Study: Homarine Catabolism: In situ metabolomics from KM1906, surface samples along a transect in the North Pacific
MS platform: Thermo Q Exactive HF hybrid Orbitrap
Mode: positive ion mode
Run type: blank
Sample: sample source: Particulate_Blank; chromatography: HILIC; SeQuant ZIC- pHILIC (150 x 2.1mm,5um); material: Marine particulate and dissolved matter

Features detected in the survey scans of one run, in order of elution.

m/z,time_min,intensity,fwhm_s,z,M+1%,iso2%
198.185,19.77,2.8e4,10,-,-,-
140.021,19.78,1.8e5,245,-,-,-
171.960,19.78,1.5e5,317,-,-,-
367.094,19.78,4.3e4,6,-,-,-
73.077,19.78,3.7e4,23,-,-,-
91.030,19.78,3.3e4,23,-,-,-
125.096,19.78,3.1e4,12,-,-,-
134.964,19.80,3.2e4,17,-,-,-
100.040,19.80,2.9e4,24,-,-,-
229.199,19.80,2.9e4,15,-,-,-
137.984,19.81,9.3e4,153,-,-,-
122.072,19.81,4.6e4,18,-,-,-
397.972,19.81,3.7e4,10,-,-,-
115.957,19.81,3.1e4,27,-,-,-
236.953,19.81,2.8e4,24,-,-,-
116.953,19.83,3.3e4,16,-,-,-
171.138,19.83,3.3e4,22,-,-,-
267.977,19.83,3.1e4,11,-,-,-
214.972,19.84,3.9e4,46,-,-,-
144.031,19.84,3.9e4,34,-,-,-
218.003,19.84,3.5e4,15,-,-,-
111.067,19.84,2.9e4,7,-,-,-
500.948,19.84,2.8e4,5,-,-,-
112.062,19.86,1.5e5,17,-,-,-
120.056,19.86,5.2e4,22,-,-,-
110.072,19.86,5.2e4,39,-,-,-
85.052,19.86,4.6e4,22,-,-,-
125.020,19.87,1.2e5,42,-,-,-
73.066,19.87,4.4e4,72,-,-,-
159.022,19.87,4.4e4,5,-,-,-
497.919,19.87,3.7e4,14,-,-,-
137.056,19.87,3.3e4,32,-,-,-
133.967,19.87,3.2e4,14,-,-,-
184.057,19.89,9.7e4,120,-,-,-
91.543,19.89,9.1e4,7,-,-,-
96.081,19.89,7.2e4,5,-,-,-
109.102,19.89,5.2e4,31,-,-,-
142.996,19.89,4.8e4,48,-,-,-
220.134,19.89,4.7e4,81,-,-,-
69.045,19.89,4.6e4,23,-,-,-
